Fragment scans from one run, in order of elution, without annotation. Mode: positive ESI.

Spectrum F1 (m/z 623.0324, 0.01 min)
{"peak_list": [[623.032, 10000], [540.006, 8986], [477.989, 3533], [558.018, 3419], [455.989, 2038], [393.971, 2008], [475.992, 1872], [413.978, 1447], [415.973, 1209], [541.008, 919], [331.954, 804], [351.958, 769], [289.945, 634], [353.957, 490], [329.960, 468], [457.986, 425], [559.025, 419], [290.926, 412]]}

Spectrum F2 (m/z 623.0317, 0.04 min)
{"peak_list": [[623.032, 10000], [540.007, 9315], [558.017, 3783], [477.989, 3676], [393.970, 2054], [475.993, 1800], [455.987, 1791], [415.974, 1399], [413.977, 1242], [331.954, 1139], [541.007, 882], [351.960, 817], [289.942, 530], [353.956, 514], [287.947, 483], [395.965, 422], [329.960, 419], [291.940, 397]]}

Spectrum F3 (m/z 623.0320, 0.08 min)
{"peak_list": [[540.006, 10000], [623.032, 9790], [477.990, 3847], [558.016, 3301], [393.970, 2005], [475.994, 1975], [455.987, 1793], [415.973, 1317], [413.978, 1301], [541.006, 1070], [331.955, 947], [351.960, 877], [457.985, 517]]}

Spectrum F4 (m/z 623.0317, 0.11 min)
{"peak_list": [[623.032, 10000], [540.006, 9343], [477.989, 3450], [558.017, 3346], [475.994, 2103], [393.970, 1947], [455.987, 1708], [415.973, 1525], [413.976, 1228], [331.953, 1190], [541.008, 1052], [289.942, 629], [351.961, 616], [457.984, 599], [395.967, 494], [353.955, 440], [478.989, 419], [373.962, 392]]}

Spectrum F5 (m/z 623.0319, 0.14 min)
{"peak_list": [[623.033, 10000], [540.006, 9825], [477.989, 3825], [558.016, 3645], [393.971, 2060], [475.994, 1908], [455.988, 1739], [413.977, 1465], [415.974, 1244], [541.009, 1114], [331.954, 1105], [351.959, 798], [457.983, 622], [289.943, 546], [353.956, 463], [478.993, 460]]}

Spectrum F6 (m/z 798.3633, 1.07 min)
{"peak_list": [[454.229, 10000], [798.364, 6978], [511.251, 2474], [455.234, 2416], [357.177, 1875], [612.273, 1655], [442.194, 1462], [268.129, 883], [155.081, 828], [424.186, 746], [327.131, 712], [345.139, 702], [613.263, 635], [244.128, 589], [187.110, 568], [780.353, 563], [284.125, 550], [127.086, 538]]}

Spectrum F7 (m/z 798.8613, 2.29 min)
{"peak_list": [[551.755, 10000], [244.129, 9268], [215.139, 6621], [504.247, 6382], [552.257, 5117], [272.125, 3899], [632.783, 3521], [713.810, 3369], [559.325, 3311], [143.118, 3118], [576.302, 2974], [314.172, 2925], [633.283, 2500], [798.864, 2435], [455.215, 2411], [714.312, 2202], [442.231, 2198], [552.758, 2186]]}

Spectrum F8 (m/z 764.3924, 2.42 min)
{"peak_list": [[764.393, 10000], [314.172, 6616], [155.081, 3027], [217.119, 2416], [610.322, 2218], [244.129, 2172], [127.086, 1995], [505.277, 1863], [641.823, 1608], [315.175, 1385], [456.243, 1331], [642.325, 1229], [269.107, 1201], [260.125, 1050], [707.372, 1012], [70.066, 971], [562.301, 946], [521.271, 917]]}

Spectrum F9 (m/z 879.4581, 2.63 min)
{"peak_list": [[454.231, 10000], [879.458, 9810], [511.252, 4900], [455.234, 2404], [357.178, 1841], [721.388, 1522], [512.255, 1277], [523.289, 1277], [244.129, 1246], [230.113, 1234], [155.082, 1202], [877.449, 1073], [229.155, 956], [693.360, 864], [187.107, 786], [268.128, 754], [183.149, 750], [456.238, 658]]}

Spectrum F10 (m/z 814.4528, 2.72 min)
{"peak_list": [[528.303, 10000], [312.192, 7920], [597.325, 6011], [318.166, 3840], [217.118, 3647], [244.129, 3159], [529.306, 2423], [211.144, 2358], [598.328, 1722], [294.182, 1639], [183.149, 1621], [383.193, 1281], [496.277, 1257], [313.195, 1240], [440.250, 1199], [286.140, 1042], [517.303, 925], [498.257, 908]]}

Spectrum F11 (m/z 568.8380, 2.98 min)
{"peak_list": [[230.114, 10000], [468.246, 2147], [226.119, 1569], [231.116, 1277], [213.087, 1210], [339.203, 1132], [70.066, 810], [129.102, 733], [469.245, 606], [133.060, 476], [86.096, 394], [340.203, 318], [229.154, 302], [198.124, 281], [553.334, 271], [169.134, 270], [316.187, 268], [329.183, 264]]}

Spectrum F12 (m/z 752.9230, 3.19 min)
{"peak_list": [[215.139, 10000], [653.362, 3906], [453.246, 3169], [340.162, 2935], [638.351, 2490], [344.183, 1744], [316.187, 1564], [654.365, 1499], [635.351, 1470], [226.118, 1407], [216.142, 1184], [425.250, 1096], [636.342, 1072], [540.279, 979], [588.305, 894], [639.354, 894], [454.248, 878], [537.303, 872]]}

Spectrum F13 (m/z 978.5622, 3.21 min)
{"peak_list": [[470.261, 10000], [326.208, 6860], [714.383, 3699], [653.362, 3545], [976.513, 3259], [471.265, 2588], [453.247, 2156], [229.155, 1724], [715.387, 1562], [365.219, 1372], [340.161, 1323], [654.365, 1318], [327.211, 1143], [978.555, 1039], [316.186, 969], [337.225, 955], [636.343, 901], [263.139, 891]]}

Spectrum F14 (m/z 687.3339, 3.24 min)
{"peak_list": [[229.155, 10000], [685.368, 3596], [440.251, 1967], [217.082, 1643], [212.103, 1609], [230.157, 1367], [534.220, 1364], [288.120, 807], [647.305, 697], [183.149, 537], [70.065, 531], [441.254, 516], [309.147, 490], [343.197, 479], [167.082, 459], [213.121, 447], [189.087, 441], [251.150, 403]]}

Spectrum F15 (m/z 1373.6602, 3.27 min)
{"peak_list": [[934.417, 10000], [440.251, 9312], [1373.660, 7056], [935.421, 4207], [229.155, 3542], [821.332, 2350], [441.252, 2131], [916.405, 1748], [534.219, 1622], [553.332, 1381], [212.102, 1353], [647.305, 1204], [1145.519, 1125], [936.422, 1105], [906.424, 1103], [917.412, 879], [822.333, 800], [1146.518, 672]]}

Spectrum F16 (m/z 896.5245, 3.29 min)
{"peak_list": [[698.387, 10000], [699.391, 4197], [583.325, 2861], [896.523, 2449], [428.216, 1777], [781.463, 1776], [455.266, 1263], [342.183, 1100], [229.155, 1055], [700.395, 1014], [653.403, 914], [782.467, 861], [584.329, 828], [244.129, 704], [429.220, 593], [230.113, 514], [213.122, 498], [245.128, 494]]}

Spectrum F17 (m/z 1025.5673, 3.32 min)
{"peak_list": [[827.430, 10000], [1025.566, 6748], [828.433, 4644], [781.461, 3770], [583.324, 3662], [682.393, 2542], [213.123, 1888], [782.466, 1743], [455.266, 1577], [229.156, 1510], [829.437, 1232], [584.326, 1229], [244.129, 1085], [341.182, 1017], [342.182, 1017], [683.395, 1005], [428.217, 917], [344.183, 798]]}

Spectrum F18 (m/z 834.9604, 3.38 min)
{"peak_list": [[292.129, 10000], [229.155, 8672], [421.172, 7427], [136.076, 5381], [834.961, 3989], [181.097, 3411], [624.879, 3203], [625.379, 2347], [197.129, 1985], [293.131, 1656], [730.378, 1653], [169.135, 1532], [422.175, 1515], [275.103, 1387], [258.107, 1255], [625.879, 1163], [617.296, 1124], [230.158, 1088]]}

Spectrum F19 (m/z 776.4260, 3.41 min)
{"peak_list": [[245.113, 10000], [583.326, 3000], [725.419, 2368], [230.113, 1537], [246.117, 1323], [331.161, 1174], [584.327, 1123], [707.410, 1061], [626.351, 1047], [726.422, 1031], [296.198, 1013], [395.265, 806], [455.266, 783], [342.182, 603], [708.408, 590], [496.312, 573], [397.247, 507], [197.128, 474]]}

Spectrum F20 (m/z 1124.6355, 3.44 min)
{"peak_list": [[926.499, 10000], [1124.636, 5073], [781.462, 4890], [927.503, 4646], [583.325, 4260], [782.465, 2296], [928.503, 1548], [584.327, 1322], [455.267, 1229], [342.182, 1160], [344.184, 1135], [472.242, 914], [653.403, 810], [783.468, 623], [594.323, 602], [827.429, 579], [454.230, 526], [682.390, 446]]}

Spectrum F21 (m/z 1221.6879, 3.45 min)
{"peak_list": [[827.432, 10000], [1221.688, 7671], [828.432, 4675], [583.325, 3086], [977.585, 2225], [296.200, 1521], [849.526, 1283], [395.267, 1179], [978.586, 1167], [829.441, 1162], [245.113, 1161], [584.326, 1111], [926.507, 1011], [455.262, 1008], [927.499, 795], [197.128, 720], [229.155, 701], [492.316, 668]]}

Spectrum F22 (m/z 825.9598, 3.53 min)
{"peak_list": [[344.182, 10000], [725.421, 4485], [583.324, 4006], [227.103, 2854], [230.114, 2347], [331.162, 2072], [726.424, 1840], [345.185, 1770], [707.411, 1686], [626.352, 1597], [395.267, 1552], [296.197, 1277], [584.323, 1252], [199.109, 1205], [229.154, 1077], [496.314, 1024], [244.129, 966], [455.265, 948]]}

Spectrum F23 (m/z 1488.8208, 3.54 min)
{"peak_list": [[1488.821, 10000], [926.499, 195], [927.506, 160], [583.323, 118], [827.422, 112], [229.154, 100], [366.138, 96], [204.087, 82], [360.191, 80], [852.477, 76], [1025.563, 70], [959.535, 64], [828.432, 64], [344.181, 63], [245.115, 63], [638.348, 63], [383.229, 61], [341.181, 58]]}

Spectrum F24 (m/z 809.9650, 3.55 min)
{"peak_list": [[360.192, 10000], [361.195, 2407], [263.139, 2241], [200.140, 500], [638.349, 443], [264.143, 371], [362.197, 320], [459.259, 299], [228.134, 296], [409.243, 235], [229.154, 226], [195.114, 206], [308.197, 204], [537.305, 202]]}

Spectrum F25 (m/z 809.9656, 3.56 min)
{"peak_list": [[360.192, 10000], [361.195, 2322], [263.139, 2299], [638.351, 455], [200.140, 390], [459.259, 385], [362.197, 333], [228.135, 289], [264.144, 287], [197.128, 273], [229.154, 217]]}

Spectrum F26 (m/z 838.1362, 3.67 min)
{"peak_list": [[245.113, 10000], [583.328, 3652], [653.360, 1820], [827.431, 1696], [455.266, 1628], [584.327, 1541], [340.161, 1516], [342.181, 1375], [453.248, 1353], [344.181, 1024], [638.348, 894], [227.102, 851], [229.157, 829], [230.113, 795], [828.441, 679], [472.290, 651], [654.362, 648], [246.115, 599]]}

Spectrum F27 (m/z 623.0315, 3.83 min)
{"peak_list": [[623.033, 10000], [540.006, 9269], [558.017, 3145], [477.989, 3141], [475.994, 2103], [393.971, 1603], [415.974, 1473], [455.988, 1325], [273.135, 1120], [413.976, 1100], [541.009, 1086], [331.955, 996], [183.150, 832], [351.960, 812], [301.130, 698], [289.945, 642], [229.155, 425], [559.016, 424]]}

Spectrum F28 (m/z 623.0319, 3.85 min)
{"peak_list": [[623.032, 10000], [540.006, 8889], [477.988, 3537], [558.016, 3379], [475.992, 1924], [455.987, 1501], [273.135, 1441], [393.969, 1397], [415.972, 1240], [301.130, 1226], [413.977, 1212], [183.150, 1104], [541.006, 1012], [331.953, 698], [351.960, 661], [211.145, 649], [359.159, 532], [326.211, 496]]}

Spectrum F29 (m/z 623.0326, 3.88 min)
{"peak_list": [[623.032, 10000], [540.006, 8645], [477.990, 3437], [558.016, 3037], [475.994, 1807], [393.970, 1701], [455.987, 1588], [415.973, 1436], [413.978, 1329], [541.008, 1062], [273.134, 1054], [331.954, 835], [351.958, 703], [289.942, 702], [183.149, 623], [301.131, 600], [291.934, 464], [353.957, 446]]}

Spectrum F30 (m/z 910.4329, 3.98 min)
{"peak_list": [[910.432, 10000], [229.152, 856], [797.346, 776], [230.115, 673], [383.237, 668], [132.100, 662], [384.234, 628], [428.214, 565], [226.160, 542], [341.192, 468], [361.163, 451], [409.222, 451], [86.097, 434], [460.217, 422], [245.111, 411], [158.066, 388], [213.115, 388], [799.368, 388]]}

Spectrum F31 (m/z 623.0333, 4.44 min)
{"peak_list": [[623.032, 10000], [540.007, 8177], [477.988, 3684], [558.016, 3445], [475.993, 1889], [455.990, 1715], [393.970, 1398], [415.971, 1213], [413.975, 1130], [331.953, 896], [541.011, 802], [351.959, 755], [457.983, 518], [333.950, 496], [289.944, 475], [353.955, 417], [478.980, 412], [559.019, 394]]}

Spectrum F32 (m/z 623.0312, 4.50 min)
{"peak_list": [[623.032, 10000], [540.007, 8336], [477.989, 3470], [558.016, 2871], [455.986, 1666], [475.995, 1574], [393.972, 1539], [415.972, 1126], [413.977, 1085], [541.013, 797], [331.953, 699], [437.193, 584], [351.961, 504], [478.983, 454], [269.936, 438], [457.982, 431], [289.945, 386], [395.968, 381]]}

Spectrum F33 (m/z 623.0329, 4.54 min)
{"peak_list": [[623.032, 10000], [540.006, 9661], [477.990, 3422], [558.018, 3279], [475.993, 2056], [393.971, 1718], [455.988, 1613], [415.972, 1294], [413.979, 1220], [541.007, 1212], [351.962, 909], [331.953, 842], [289.943, 503], [290.929, 424], [478.989, 414], [333.949, 408], [353.955, 398]]}

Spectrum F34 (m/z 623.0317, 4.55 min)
{"peak_list": [[540.006, 10000], [623.032, 9448], [477.989, 3580], [558.015, 3066], [475.992, 1920], [393.969, 1906], [455.988, 1733], [413.977, 1468], [415.972, 1282], [541.007, 872], [331.954, 772], [351.959, 765], [289.943, 693], [457.981, 565], [353.955, 430], [559.019, 404], [329.959, 397]]}

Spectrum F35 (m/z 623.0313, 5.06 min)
{"peak_list": [[623.033, 10000], [540.007, 9790], [558.017, 3813], [477.991, 3538], [475.994, 2053], [455.988, 1957], [393.971, 1806], [415.974, 1500], [413.976, 1349], [331.952, 1001], [541.007, 878], [351.961, 766], [289.945, 564], [457.985, 448], [353.954, 447], [478.981, 443], [333.951, 417]]}

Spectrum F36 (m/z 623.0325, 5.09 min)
{"peak_list": [[623.032, 10000], [540.007, 9387], [477.990, 3298], [558.015, 3191], [393.971, 2004], [475.995, 1890], [455.987, 1576], [415.973, 1195], [413.977, 1179], [541.009, 1054], [351.958, 897], [331.954, 869], [457.985, 704], [289.945, 487], [395.967, 406], [353.955, 403], [478.991, 390], [290.927, 377]]}

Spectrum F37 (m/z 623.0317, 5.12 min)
{"peak_list": [[623.032, 10000], [540.006, 7335], [477.987, 2901], [558.017, 2478], [393.971, 1791], [475.994, 1553], [455.987, 1458], [415.972, 1408], [413.978, 868], [541.008, 733], [351.960, 684], [331.954, 591], [289.944, 494], [291.938, 462], [365.139, 454], [457.982, 405], [391.975, 393]]}

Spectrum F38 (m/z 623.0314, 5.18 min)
{"peak_list": [[540.006, 10000], [623.031, 9913], [477.988, 4589], [558.017, 3537], [455.987, 2193], [475.992, 2168], [393.970, 2164], [413.975, 1364], [415.974, 1328], [541.009, 1284], [331.952, 1121], [351.958, 849], [289.943, 573], [478.987, 518], [395.968, 463], [269.937, 456], [291.940, 423], [457.980, 415]]}

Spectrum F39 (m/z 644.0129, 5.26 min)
{"peak_list": [[365.136, 10000], [366.136, 2583], [107.966, 2458], [385.181, 886], [301.139, 836], [176.065, 778], [302.141, 694], [362.892, 669], [271.119, 635], [309.135, 610], [644.008, 552]]}

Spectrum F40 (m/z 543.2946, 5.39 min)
{"peak_list": [[543.294, 10000], [179.105, 574], [136.073, 516]]}

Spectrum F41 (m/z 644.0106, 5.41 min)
{"peak_list": [[459.280, 10000], [133.085, 8833], [177.111, 6411], [89.060, 2502], [460.280, 2284], [644.012, 2021], [221.142, 1472], [175.096, 1444], [107.966, 1334], [192.944, 1142], [265.165, 1100], [372.178, 949]]}

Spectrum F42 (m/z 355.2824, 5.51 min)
{"peak_list": [[355.282, 10000], [353.156, 2805]]}

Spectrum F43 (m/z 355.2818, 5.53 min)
{"peak_list": [[355.282, 10000], [353.156, 3042]]}

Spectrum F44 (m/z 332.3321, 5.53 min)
{"peak_list": [[240.268, 10000], [332.333, 8882], [91.054, 7720], [241.271, 3159], [113.058, 582], [92.060, 529]]}

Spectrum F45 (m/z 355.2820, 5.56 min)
{"peak_list": [[355.282, 10000], [353.158, 3149], [107.967, 378], [106.096, 306]]}

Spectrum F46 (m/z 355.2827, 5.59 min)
{"peak_list": [[355.283, 10000], [353.157, 2448]]}

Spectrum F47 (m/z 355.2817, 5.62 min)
{"peak_list": [[355.283, 10000], [353.158, 2303], [70.066, 405], [340.350, 374]]}

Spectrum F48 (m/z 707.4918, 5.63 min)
{"peak_list": [[707.492, 10000], [619.428, 124], [107.968, 110], [192.944, 85], [350.889, 83]]}

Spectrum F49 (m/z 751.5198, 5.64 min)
{"peak_list": [[751.517, 10000], [519.259, 643], [520.267, 424], [123.943, 402], [663.471, 402], [277.924, 379], [622.026, 260]]}

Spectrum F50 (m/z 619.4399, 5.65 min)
{"peak_list": [[619.439, 10000], [540.007, 4109], [477.990, 1637], [558.016, 1558], [475.994, 992], [393.968, 937], [455.987, 892], [413.976, 583], [415.974, 458], [331.954, 438], [541.009, 427], [351.959, 364], [457.981, 253], [353.953, 249], [289.944, 237], [329.955, 189], [333.949, 176], [478.986, 173]]}

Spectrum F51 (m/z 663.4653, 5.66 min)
{"peak_list": [[663.467, 10000], [519.262, 323], [622.037, 105], [520.268, 101], [176.066, 82], [192.944, 73], [233.129, 64]]}

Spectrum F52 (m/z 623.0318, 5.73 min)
{"peak_list": [[623.033, 10000], [540.005, 8773], [477.988, 2996], [558.017, 2733], [475.994, 1880], [455.987, 1528], [393.969, 1286], [415.973, 1276], [413.975, 942], [331.954, 805], [541.011, 805], [289.943, 657], [620.442, 646], [619.438, 570], [457.980, 557], [351.962, 512], [478.991, 451], [287.946, 438]]}

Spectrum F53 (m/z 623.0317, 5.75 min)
{"peak_list": [[623.032, 10000], [540.006, 7585], [558.016, 3042], [477.989, 2887], [475.995, 1527], [415.972, 1325], [455.988, 1219], [393.971, 943], [413.975, 927], [541.008, 750], [331.952, 716], [620.440, 687], [351.963, 525], [289.943, 501], [619.441, 499], [457.982, 462], [395.966, 430], [559.019, 372]]}

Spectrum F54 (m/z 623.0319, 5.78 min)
{"peak_list": [[540.005, 10000], [623.031, 9162], [477.989, 3990], [558.017, 3580], [455.989, 1816], [475.995, 1657], [393.971, 1613], [413.978, 1350], [415.974, 1054], [331.953, 1005], [620.444, 872], [619.445, 669], [289.943, 631], [541.010, 623], [351.960, 602], [457.985, 568], [391.973, 497], [373.966, 427]]}

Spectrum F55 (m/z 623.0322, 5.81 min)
{"peak_list": [[623.032, 10000], [540.005, 9821], [477.989, 4004], [558.016, 3274], [455.989, 1910], [393.970, 1892], [475.992, 1616], [415.971, 1392], [620.444, 1314], [413.978, 1153], [351.960, 861], [619.439, 855], [331.956, 803], [541.007, 691], [289.943, 632], [457.983, 567], [291.939, 500], [353.955, 472]]}

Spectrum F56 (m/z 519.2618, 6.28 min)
{"peak_list": [[519.261, 10000], [107.966, 1177], [176.067, 549]]}

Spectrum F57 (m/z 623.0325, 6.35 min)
{"peak_list": [[623.032, 10000], [540.005, 8739], [477.990, 3264], [558.014, 2603], [475.995, 1742], [393.970, 1664], [455.989, 1200], [541.005, 1142], [415.968, 924], [351.962, 788], [413.981, 762], [289.944, 650], [329.960, 603], [331.951, 597], [457.987, 566], [414.966, 497]]}

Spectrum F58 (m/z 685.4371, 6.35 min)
{"peak_list": [[685.438, 10000], [622.026, 1902], [184.887, 571], [197.080, 546]]}

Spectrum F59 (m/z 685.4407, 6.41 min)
{"peak_list": [[685.434, 10000], [519.264, 908], [622.020, 717], [385.183, 519]]}

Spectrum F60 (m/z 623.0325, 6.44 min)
{"peak_list": [[623.032, 10000], [540.005, 9882], [558.018, 3586], [477.989, 3438], [475.996, 2486], [393.969, 2038], [455.986, 1705], [415.973, 1373], [413.976, 1370], [331.954, 1018], [541.015, 940], [351.962, 921], [289.946, 736], [353.954, 661], [333.947, 560], [478.995, 450], [269.936, 427], [457.976, 412]]}

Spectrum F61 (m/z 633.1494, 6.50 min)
{"peak_list": [[633.149, 10000], [357.068, 1466], [355.070, 789], [107.966, 575], [286.008, 483], [225.047, 451], [300.069, 451], [287.010, 435], [301.058, 435], [299.065, 397], [298.098, 376]]}

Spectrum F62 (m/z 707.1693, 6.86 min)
{"peak_list": [[707.171, 10000], [223.064, 823], [355.066, 823], [357.065, 786], [356.064, 677], [301.055, 514], [495.265, 450], [358.075, 436], [287.015, 400], [360.029, 391], [224.062, 382], [607.400, 377], [268.997, 373], [663.449, 350], [361.020, 332], [363.031, 327], [184.889, 318], [429.092, 314]]}

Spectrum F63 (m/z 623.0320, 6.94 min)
{"peak_list": [[623.032, 10000], [540.005, 9748], [558.016, 3882], [477.989, 3185], [475.992, 1896], [455.988, 1682], [393.969, 1535], [415.975, 1330], [413.974, 1064], [331.952, 1038], [541.009, 960], [351.957, 757], [457.985, 580], [333.950, 560]]}

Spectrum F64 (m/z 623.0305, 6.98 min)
{"peak_list": [[623.032, 10000], [540.007, 8228], [477.990, 3384], [558.018, 2780], [393.970, 1705], [475.996, 1466], [455.988, 1398], [415.972, 1329], [541.006, 926], [413.978, 914], [331.951, 764], [289.943, 570], [351.963, 504], [559.016, 499], [353.957, 390], [287.948, 387], [457.983, 370], [333.948, 356]]}

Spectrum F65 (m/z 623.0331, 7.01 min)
{"peak_list": [[623.031, 10000], [540.004, 9468], [558.016, 3290], [477.989, 2784], [455.987, 1912], [475.994, 1903], [415.970, 1551], [393.972, 1495], [331.953, 1331], [351.958, 1061], [413.977, 888], [541.004, 874], [289.942, 572], [353.954, 505], [291.939, 459], [416.952, 437], [107.967, 433]]}

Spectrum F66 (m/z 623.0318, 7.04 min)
{"peak_list": [[623.033, 10000], [540.006, 8959], [477.991, 3833], [558.017, 3347], [475.995, 1931], [393.972, 1438], [455.987, 1377], [415.973, 1196], [413.975, 1147], [331.951, 786], [541.007, 776], [289.945, 678], [478.983, 542], [269.941, 448], [391.976, 401], [333.953, 399]]}

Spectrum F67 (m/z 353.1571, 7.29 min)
{"peak_list": [[353.159, 10000], [184.888, 1750], [293.141, 933], [351.180, 601], [267.122, 572], [165.103, 499]]}

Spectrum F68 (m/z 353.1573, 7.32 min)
{"peak_list": [[353.158, 10000], [351.187, 1058], [184.885, 768], [293.143, 638], [267.118, 529]]}

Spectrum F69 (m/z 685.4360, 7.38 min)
{"peak_list": [[685.436, 10000], [284.813, 73]]}

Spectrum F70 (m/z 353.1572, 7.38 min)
{"peak_list": [[353.156, 10000], [209.075, 604], [184.889, 540]]}

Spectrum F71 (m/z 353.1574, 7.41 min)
{"peak_list": [[353.158, 10000], [107.968, 852], [209.077, 760], [104.992, 727], [293.151, 551]]}

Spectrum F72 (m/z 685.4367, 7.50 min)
{"peak_list": [[685.437, 10000], [107.965, 51]]}

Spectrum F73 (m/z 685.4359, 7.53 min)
{"peak_list": [[685.436, 10000], [107.966, 56]]}

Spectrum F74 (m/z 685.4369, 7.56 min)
{"peak_list": [[685.436, 10000], [683.430, 56]]}

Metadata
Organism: Bacteroides thetaiotaomicron
Instrument: impact HD
Run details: extract: methanol-water (1:1); medium: diluted BHI; strain: VPI-5482; time: 48 h; treatment: no compound mix (control); material: bacterial culture; setting: anaerobic
Title: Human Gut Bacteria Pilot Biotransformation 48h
